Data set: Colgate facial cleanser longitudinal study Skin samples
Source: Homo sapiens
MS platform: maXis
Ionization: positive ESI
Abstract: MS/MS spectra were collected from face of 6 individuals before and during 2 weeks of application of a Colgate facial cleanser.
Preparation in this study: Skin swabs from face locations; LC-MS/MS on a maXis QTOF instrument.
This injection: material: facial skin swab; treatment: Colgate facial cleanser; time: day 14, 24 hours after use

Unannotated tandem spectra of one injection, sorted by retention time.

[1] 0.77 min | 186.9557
> 81.0246/309
> 81.0718/745
> 144.9656/509
> 155.0288/454
> 159.9712/454
> 163.9527/545
> 169.0689/808
> 170.0869/663
> 173.9800/454
> 181.1358/445
> 181.9446/999

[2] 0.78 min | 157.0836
> 97.0623/131
> 106.9901/169
> 157.0856/999

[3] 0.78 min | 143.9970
> 84.9593/635
> 120.0271/390
> 125.0940/999
> 125.9871/542
> 131.0223/152

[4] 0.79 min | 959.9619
> 268.9225/282
> 285.1113/213
> 299.9250/192
> 340.1012/312
> 480.9888/239
> 502.9683/230
> 508.4776/239
> 517.1545/286
> 581.9286/154
> 677.9896/179
> 711.9632/120
> 713.9595/218
> 760.1724/192
> 825.9645/128
> 874.3843/166
> 929.0958/128
> 957.9972/568
> 959.9651/999

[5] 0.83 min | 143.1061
> 83.0870/157
> 84.9602/142
> 97.0598/62
> 97.1042/81
> 107.0835/78
> 120.0172/136
> 125.0584/219
> 125.0927/347
> 143.1042/999

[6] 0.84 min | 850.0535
> 228.9170/42
> 232.9145/39
> 236.9593/41
> 317.9442/61
> 340.9241/47
> 357.9525/62
> 359.9421/79
> 431.9444/57
> 451.9496/39
> 471.9634/41
> 563.9620/79
> 568.4471/40
> 655.9775/62
> 675.9886/130
> 676.9894/83
> 808.0021/999
> 809.0139/263
> 850.0446/376

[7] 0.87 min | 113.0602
> 113.0602/999

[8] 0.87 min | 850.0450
> 175.9923/35
> 245.9370/29
> 248.9294/31
> 299.9329/56
> 319.9335/70
> 328.9667/33
> 411.9420/34
> 431.9438/31
> 451.9526/35
> 471.9746/36
> 543.9639/74
> 563.9721/82
> 655.9700/61
> 675.9923/102
> 808.0045/999
> 809.0109/143
> 810.0465/40
> 850.0535/401

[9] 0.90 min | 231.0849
> 101.0578/174
> 105.0294/227
> 119.0866/197
> 187.0023/176
> 189.0432/182
> 213.0760/191
> 217.0667/176
> 231.0851/999

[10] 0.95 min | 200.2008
> 158.9611/320
> 171.1039/986
> 176.9702/759
> 183.1108/999
> 183.1845/213

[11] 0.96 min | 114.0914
> 113.0567/205
> 114.0904/999

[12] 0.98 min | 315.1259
> 105.0694/237
> 149.0635/999
> 150.0675/309
> 157.0915/226
> 185.0199/149
> 192.1754/61
> 197.0888/141
> 221.1107/141
> 235.1342/179
> 261.8978/33
> 266.9155/130
> 270.0300/55
> 289.1719/188
> 299.1722/105
> 303.2089/160

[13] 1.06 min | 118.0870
> 97.1736/62
> 118.0871/999

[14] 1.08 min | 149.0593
> 113.0655/118
> 149.0605/999

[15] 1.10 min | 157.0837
> 93.0703/79
> 125.0007/113
> 125.0260/162
> 133.0278/168
> 157.0846/999

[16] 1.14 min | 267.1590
> 99.0806/999
> 115.0757/933
> 117.0518/666
> 121.0986/919
> 135.0821/666
> 151.1076/666
> 152.1482/559
> 191.0667/440
> 227.1942/200
> 244.8714/240
> 251.2351/639

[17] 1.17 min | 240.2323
> 93.0737/138
> 97.1001/301
> 98.9781/122
> 105.0318/130
> 109.0992/130
> 115.0743/135
> 151.1473/182
> 154.9216/127
> 163.0807/125
> 165.0871/132
> 181.0471/117
> 181.0852/140
> 181.2033/228
> 193.1587/148
> 195.1283/197
> 212.9876/231
> 223.1992/112
> 240.2354/999

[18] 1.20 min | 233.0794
> 171.1059/845
> 188.0334/948
> 192.1105/615
> 199.0993/999
> 205.0362/589

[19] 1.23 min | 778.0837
> 225.9228/131
> 237.9453/114
> 241.9769/121
> 307.9780/131
> 314.2158/164
> 327.9777/129
> 409.9481/109
> 429.9409/126
> 446.8994/230
> 449.9527/258
> 541.9726/116
> 582.0049/121
> 634.7872/147
> 693.9941/999
> 736.0368/357
> 737.0477/104
> 744.8263/131
> 778.0846/708

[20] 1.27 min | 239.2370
> 109.1021/999
> 137.0946/700
> 163.0717/666
> 165.1656/643
> 180.1020/631
> 181.0741/298
> 195.1283/666
> 199.0392/517
> 221.1384/528
> 236.8286/436

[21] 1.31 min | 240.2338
> 95.0845/519
> 101.0574/221
> 109.1034/303
> 125.0940/238
> 133.0868/151
> 142.0282/346
> 143.1065/173
> 160.9166/272
> 163.0732/368
> 181.1602/190
> 183.1028/95
> 196.1300/151
> 200.2073/221
> 201.1861/212
> 203.1311/117
> 217.0134/130
> 223.1306/177
> 240.2364/999

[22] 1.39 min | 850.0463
> 246.9266/27
> 247.9344/27
> 248.9308/30
> 286.0077/34
> 299.9283/76
> 319.9323/47
> 431.9479/50
> 452.9301/36
> 553.0054/29
> 563.9562/37
> 583.9563/35
> 635.9582/35
> 675.9819/109
> 765.9388/32
> 807.9941/999
> 808.9973/161
> 809.9919/39
> 850.0435/263

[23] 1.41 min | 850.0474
> 189.9421/24
> 245.9314/25
> 254.9813/37
> 299.9309/29
> 328.9703/34
> 406.0668/28
> 431.9464/42
> 460.9642/24
> 523.9622/33
> 543.9587/48
> 563.9572/43
> 675.9833/217
> 676.9893/47
> 695.9940/29
> 807.9984/999
> 808.9976/140
> 809.2162/27
> 850.0491/398

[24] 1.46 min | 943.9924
> 174.8231/21
> 183.0988/52
> 245.9974/58
> 295.1432/53
> 383.0985/41
> 409.1620/39
> 455.9154/61
> 477.1465/63
> 642.0245/39
> 677.8726/86
> 686.7479/59
> 743.1403/76
> 748.2723/42
> 844.4874/24
> 884.6068/42
> 888.8403/35
> 932.8406/23
> 943.9918/999

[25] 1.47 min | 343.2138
> 105.0369/216
> 163.0792/465
> 183.1022/999
> 184.1051/142
> 240.2478/127
> 270.1259/73
> 273.1877/71
> 283.0622/125
> 288.3295/33
> 296.2013/74
> 298.1717/105
> 316.2159/96
> 318.9872/33
> 326.0247/318
> 327.2097/82
> 341.2622/144

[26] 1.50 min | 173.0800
> 97.0554/255
> 109.1048/180
> 109.9603/162
> 112.9590/54
> 114.0916/99
> 137.0624/237
> 139.0776/114
> 139.9911/108
> 150.0113/207
> 155.1037/294
> 156.1154/186
> 173.0803/999

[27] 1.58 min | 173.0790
> 95.0843/62
> 109.0666/171
> 126.9434/169
> 128.1077/154
> 137.0919/101
> 156.1067/69
> 158.1001/28
> 173.0798/999

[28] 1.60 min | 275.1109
> 117.9965/111
> 145.1278/51
> 171.0975/120
> 223.0872/46
> 230.0083/117
> 249.0106/185
> 253.9568/197
> 257.2422/157
> 263.0858/171
> 273.1605/108
> 273.2255/100
> 275.1100/999

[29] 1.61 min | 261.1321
> 86.0963/158
> 95.0847/132
> 99.0424/150
> 107.0686/247
> 127.0739/184
> 130.0488/115
> 173.0412/83
> 187.0221/140
> 199.0923/83
> 201.2058/221
> 219.1004/89
> 236.9968/105
> 239.2851/39
> 243.0370/148
> 244.1106/132
> 259.1607/144
> 259.2533/138
> 261.1296/999

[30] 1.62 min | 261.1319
> 121.1061/532
> 146.0556/458
> 197.1168/862
> 200.2070/514
> 225.1247/468
> 225.2184/165
> 227.1290/147
> 243.1472/413
> 244.1517/999

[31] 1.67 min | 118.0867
> 111.2730/37
> 118.0856/999

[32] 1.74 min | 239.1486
> 89.0593/191
> 97.0668/155
> 105.0276/162
> 109.0949/155
> 137.1320/91
> 163.0752/203
> 169.1250/143
> 179.0704/102
> 179.1082/141
> 179.1769/136
> 215.0382/102
> 239.1508/999

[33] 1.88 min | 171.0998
> 107.0907/142
> 130.1220/66
> 133.0732/36
> 148.0225/96
> 165.1008/149
> 171.1016/999

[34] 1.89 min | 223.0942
> 109.1014/60
> 136.0834/47
> 137.0522/41
> 149.1356/77
> 161.1324/33
> 163.1060/44
> 170.9657/41
> 187.0887/47
> 187.1302/57
> 189.0940/34
> 195.1083/68
> 198.9630/41
> 205.0840/33
> 219.0205/36
> 223.0966/999

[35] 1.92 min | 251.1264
> 169.1223/153
> 201.1216/153
> 205.0850/108
> 209.0077/195
> 221.1112/105
> 227.0097/156
> 251.1285/999

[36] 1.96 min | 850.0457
> 227.9190/39
> 229.9215/29
> 237.9603/29
> 287.9981/36
> 299.9261/34
> 315.9541/31
> 451.9599/58
> 543.9722/30
> 558.1693/31
> 563.9677/74
> 583.9666/42
> 655.9813/37
> 675.9839/199
> 694.0086/47
> 695.9784/32
> 808.0036/999
> 808.9952/162
> 850.0480/439

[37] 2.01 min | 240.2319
> 114.0911/444
> 135.1163/424
> 139.1085/747
> 157.1600/858
> 163.0771/666
> 164.0507/434
> 179.0885/999
> 181.0762/505
> 195.1380/515
> 198.1883/404
> 199.0917/626
> 205.1963/484
> 207.1781/565
> 211.9379/383
> 223.1149/363
> 225.0758/484

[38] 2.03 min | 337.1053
> 132.0768/77
> 183.1321/26
> 245.0172/77
> 245.1104/79
> 271.0641/131
> 283.1037/135
> 291.2753/71
> 315.1342/129
> 319.1371/112
> 321.1262/36
> 329.1920/90
> 329.2136/73
> 330.1432/96
> 332.2260/66
> 335.1006/69
> 335.2107/242
> 337.1080/999

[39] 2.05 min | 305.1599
> 107.0759/38
> 137.0600/102
> 138.0608/69
> 146.0664/22
> 151.1019/33
> 161.0133/24
> 177.1156/16
> 182.0807/29
> 225.1191/35
> 249.0768/36
> 259.0527/22
> 271.1480/27
> 271.2501/35
> 289.2735/17
> 303.1541/18
> 305.1603/999

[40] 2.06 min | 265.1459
> 95.0811/179
> 105.0677/160
> 119.0854/129
> 120.0798/210
> 163.1102/157
> 165.0930/193
> 173.1300/205
> 174.0688/165
> 186.1002/136
> 187.0775/205
> 189.0833/179
> 201.1227/119
> 203.1012/346
> 218.1739/119
> 229.0924/126
> 247.1329/315
> 248.1249/148
> 265.1419/999

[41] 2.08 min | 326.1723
> 164.1094/220
> 179.1259/261
> 187.0718/272
> 195.1190/235
> 198.1593/67
> 211.0348/142
> 249.1188/198
> 265.1027/127
> 268.1204/183
> 280.1653/783
> 281.1342/298
> 282.1798/138
> 285.2747/339
> 291.1881/201
> 293.1255/138
> 303.0193/160
> 324.2414/157
> 326.1694/999

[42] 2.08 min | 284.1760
> 81.0715/264
> 89.0578/356
> 121.1029/260
> 133.0868/999
> 145.1132/280
> 177.1134/540
> 178.1195/272
> 179.1348/199
> 185.1305/214
> 195.1269/257
> 211.1265/218
> 225.1156/333
> 226.1464/207
> 236.9748/318
> 239.1495/440
> 243.2299/762
> 267.2281/280
> 284.1733/609

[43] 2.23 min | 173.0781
> 127.0378/159
> 151.0168/87
> 173.0761/999

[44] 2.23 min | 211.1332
> 95.0463/190
> 99.0465/194
> 107.0489/634
> 109.0675/273
> 111.0853/273
> 128.9798/198
> 133.0990/152
> 135.0819/140
> 149.0563/289
> 151.0966/152
> 153.0940/148
> 163.0755/205
> 167.0698/198
> 175.0871/247
> 193.0714/87
> 193.1304/300
> 195.1210/232
> 211.1351/999

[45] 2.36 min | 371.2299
> 89.0578/128
> 97.0301/132
> 101.0585/108
> 133.0864/170
> 155.0800/122
> 177.1122/203
> 178.1104/167
> 183.1108/123
> 207.1273/108
> 238.0661/116
> 309.1509/236
> 317.2023/113
> 327.2023/128
> 354.2169/138
> 355.1582/170
> 369.1899/106
> 369.3050/118
> 371.2317/999

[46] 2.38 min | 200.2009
> 85.0315/163
> 140.0487/219
> 157.0422/132
> 165.0834/112
> 181.0880/171
> 181.1291/175
> 200.1981/999

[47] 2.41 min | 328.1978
> 107.0495/999
> 129.0560/275
> 149.0961/642
> 167.0362/391
> 173.0564/309
> 178.0620/381
> 185.1061/323
> 197.1247/319
> 217.0509/299
> 233.0758/299
> 233.1130/299
> 251.0193/256
> 269.1347/309
> 283.1733/459
> 286.2790/285
> 311.1649/415
> 312.1866/357
> 326.1635/830

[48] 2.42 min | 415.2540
> 89.0555/167
> 121.0824/180
> 133.0900/506
> 177.1136/639
> 189.0399/167
> 205.1387/185
> 219.1243/156
> 221.1426/164
> 222.1447/167
> 235.1188/156
> 277.1410/193
> 280.1634/209
> 341.1710/185
> 381.1852/214
> 397.1723/162
> 413.1815/219
> 413.2269/201
> 415.2596/999

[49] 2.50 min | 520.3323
> 89.0606/170
> 133.0870/552
> 163.0675/108
> 171.1118/117
> 178.1178/119
> 211.0854/155
> 213.1214/132
> 251.0697/115
> 257.0633/108
> 267.1602/115
> 283.1690/159
> 304.1576/115
> 305.1367/108
> 307.1201/147
> 389.1673/140
> 503.3097/999
> 504.3114/417
> 517.2895/159

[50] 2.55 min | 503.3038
> 89.0555/324
> 131.0769/180
> 133.0845/716
> 177.1112/362
> 195.1300/156
> 215.0797/203
> 221.1510/233
> 233.1126/144
> 251.1092/165
> 283.0163/189
> 283.1868/206
> 349.1791/156
> 415.2513/221
> 439.1765/162
> 441.2642/153
> 500.2576/277
> 501.2179/233
> 503.3111/999

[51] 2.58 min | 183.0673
> 93.0698/143
> 95.0468/197
> 115.9781/93
> 121.0976/100
> 123.0428/513
> 133.0272/126
> 140.0477/72
> 154.0636/19
> 155.0712/402
> 156.0772/138
> 159.9694/90
> 167.0675/86
> 167.1033/67
> 170.0556/226
> 183.0645/999

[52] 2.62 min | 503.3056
> 89.0655/108
> 133.0876/332
> 161.0571/123
> 163.1013/121
> 177.1155/274
> 178.1176/151
> 197.0805/142
> 219.1122/247
> 221.1414/114
> 237.1463/123
> 265.1683/132
> 267.1616/236
> 307.1682/121
> 415.2450/110
> 425.1940/124
> 431.1725/141
> 467.1943/139
> 503.2998/999

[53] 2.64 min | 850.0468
> 167.0699/46
> 226.0547/66
> 249.1141/57
> 269.1425/48
> 339.9440/52
> 391.9337/43
> 445.0816/43
> 543.9500/56
> 563.9575/45
> 583.9660/48
> 593.1926/64
> 675.9814/182
> 676.9845/50
> 677.9679/51
> 805.3434/43
> 807.9958/999
> 809.0054/190
> 850.0480/286

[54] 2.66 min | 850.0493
> 236.9627/109
> 243.9415/42
> 353.0681/56
> 411.9370/45
> 431.9463/63
> 451.9492/43
> 523.9714/43
> 563.9878/62
> 584.9713/48
> 605.2258/95
> 655.9731/111
> 656.9929/48
> 675.9727/145
> 694.0010/74
> 696.0045/42
> 808.0017/999
> 809.0106/265
> 850.0538/649

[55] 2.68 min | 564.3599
> 89.0622/91
> 133.0834/207
> 167.0690/94
> 177.1180/249
> 263.1489/76
> 293.1395/60
> 298.1053/74
> 323.1474/75
> 335.1015/63
> 337.1545/68
> 389.0286/63
> 396.0827/72
> 396.1475/70
> 435.1604/62
> 503.3164/67
> 547.3336/394
> 548.3481/82
> 564.3660/999

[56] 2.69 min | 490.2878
> 103.0393/340
> 106.0541/134
> 113.0544/124
> 133.0871/285
> 163.0975/115
> 177.1103/326
> 191.0835/93
> 221.1692/99
> 254.0457/153
> 277.1176/107
> 285.1173/88
> 295.1341/112
> 296.1266/91
> 320.1030/101
> 415.2566/91
> 455.2445/109
> 473.2579/999
> 475.2682/108

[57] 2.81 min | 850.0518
> 174.1048/42
> 238.9572/40
> 305.0533/61
> 313.0645/47
> 319.9279/104
> 369.2475/49
> 369.9594/63
> 403.1704/40
> 429.9519/41
> 432.2454/54
> 461.0104/46
> 469.1932/46
> 543.9546/57
> 655.9462/44
> 675.9733/145
> 808.0016/999
> 809.0045/197
> 850.0534/429

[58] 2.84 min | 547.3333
> 89.0587/71
> 132.0677/42
> 133.0870/157
> 155.0694/41
> 177.1122/325
> 221.1411/98
> 265.1685/89
> 307.1406/57
> 309.1884/45
> 327.2081/55
> 333.0129/47
> 371.2232/41
> 397.2351/54
> 471.1967/41
> 503.3094/52
> 504.3153/67
> 545.2007/133
> 547.3379/999

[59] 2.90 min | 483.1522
> 104.1087/238
> 156.1364/164
> 171.1201/175
> 181.0488/999
> 191.0630/170
> 201.1209/211
> 217.1052/153
> 231.0671/394
> 239.1311/156
> 249.1141/194
> 251.1230/200
> 259.0847/161
> 267.1610/192
> 269.1546/178
> 284.0768/192
> 343.1066/383
> 443.1829/279
> 459.2757/161

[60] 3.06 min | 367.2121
> 99.0473/66
> 101.0628/63
> 103.0539/66
> 162.0956/72
> 165.0956/82
> 197.0838/69
> 233.1690/69
> 236.1375/468
> 237.1440/109
> 241.0748/64
> 251.0988/64
> 297.0960/62
> 303.2204/75
> 322.1833/62
> 349.1919/60
> 365.1391/99
> 365.1968/180
> 367.2070/999

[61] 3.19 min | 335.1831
> 99.0784/108
> 107.0677/94
> 123.0811/92
> 143.1054/76
> 147.1195/92
> 159.1018/75
> 163.1083/107
> 171.0899/85
> 232.1345/100
> 235.1150/76
> 237.1154/79
> 242.0962/83
> 274.9637/79
> 288.1192/70
> 297.1264/79
> 319.2277/76
> 333.1685/170
> 335.1870/999

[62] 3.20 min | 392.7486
> 89.0559/368
> 133.0861/999
> 164.0716/551
> 167.0738/485
> 175.0818/349
> 175.1223/353
> 177.0873/320
> 177.1155/542
> 189.1710/330
> 199.1325/349
> 221.1354/363
> 224.1517/377
> 266.1725/325
> 283.1791/429
> 351.1268/457
> 355.1895/589
> 375.1734/434
> 391.2002/627

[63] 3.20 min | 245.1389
> 111.0794/149
> 127.0782/86
> 139.1171/124
> 173.1103/130
> 183.1093/113
> 184.1419/94
> 198.1895/55
> 205.1365/99
> 209.1574/124
> 210.1154/109
> 211.1383/75
> 227.1229/151
> 245.1411/999

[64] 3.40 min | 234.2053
> 88.0750/56
> 122.0783/88
> 149.1360/15
> 165.0184/59
> 171.1225/135
> 173.0865/80
> 175.1148/63
> 186.1842/346
> 187.1570/59
> 211.9828/48
> 217.1255/157
> 217.1563/98
> 234.2084/999

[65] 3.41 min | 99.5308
> 98.9827/852
> 99.0423/999
> 99.1017/770

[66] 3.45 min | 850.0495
> 202.1413/59
> 222.1283/97
> 228.9225/79
> 235.0880/53
> 304.9204/65
> 321.9320/50
> 351.2155/53
> 392.2008/52
> 420.2034/53
> 439.2292/66
> 543.9654/56
> 563.9684/69
> 583.9723/67
> 657.2145/53
> 675.9756/247
> 808.0007/999
> 809.0079/169
> 850.0401/493

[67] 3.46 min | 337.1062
> 133.0642/148
> 133.1043/123
> 136.0745/135
> 139.0775/177
> 141.0493/150
> 191.1392/266
> 203.1077/123
> 239.1471/158
> 241.0774/150
> 241.1564/164
> 279.1259/173
> 303.1851/133
> 320.2282/129
> 321.1719/175
> 335.1031/146
> 335.1549/154
> 335.1855/406
> 337.1023/999

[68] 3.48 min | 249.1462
> 130.0799/441
> 151.1103/171
> 161.0833/432
> 171.1022/423
> 175.1116/783
> 196.0821/198
> 202.1342/549
> 207.0024/432
> 213.0748/675
> 221.0923/621
> 231.1464/999
> 232.1277/522
> 233.1577/495

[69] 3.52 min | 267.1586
> 113.0564/78
> 123.0839/68
> 127.0757/88
> 133.0280/64
> 136.1198/92
> 153.0897/75
> 165.1584/63
> 205.0810/72
> 206.0953/72
> 209.1181/70
> 209.2337/91
> 221.0826/67
> 230.2060/94
> 238.0662/64
> 244.0266/98
> 249.1042/72
> 249.1402/64
> 267.1557/999

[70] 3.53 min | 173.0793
> 95.0860/465
> 101.0573/175
> 113.0973/177
> 128.1070/166
> 155.1047/107
> 173.0791/999

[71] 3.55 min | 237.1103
> 135.1173/195
> 139.0712/135
> 177.1734/69
> 202.1382/145
> 217.0865/239
> 219.1405/261
> 237.1127/999

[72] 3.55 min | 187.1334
> 133.0987/163
> 163.1216/94
> 164.1154/117
> 165.1129/176
> 166.0154/145
> 167.1064/130
> 169.1202/150
> 170.1261/143
> 187.1359/999

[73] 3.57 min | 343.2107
> 95.0881/146
> 99.0813/241
> 117.0721/170
> 125.0906/158
> 147.0451/182
> 147.0788/226
> 163.0799/416
> 181.0499/999
> 183.0650/255
> 247.1657/156
> 253.1602/148
> 291.1912/214
> 305.2108/187
> 309.1717/211
> 323.1847/226
> 325.1620/287
> 325.2041/338
> 341.2193/170

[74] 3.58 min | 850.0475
> 157.1063/60
> 167.0702/60
> 227.9336/66
> 228.1453/61
> 246.9317/62
> 249.1560/54
> 324.9324/65
> 376.2177/62
> 391.2159/66
> 431.9384/86
> 451.2751/61
> 563.9720/76
> 609.2275/52
> 617.7085/65
> 635.9822/84
> 675.9773/260
> 808.0024/999
> 809.0088/126
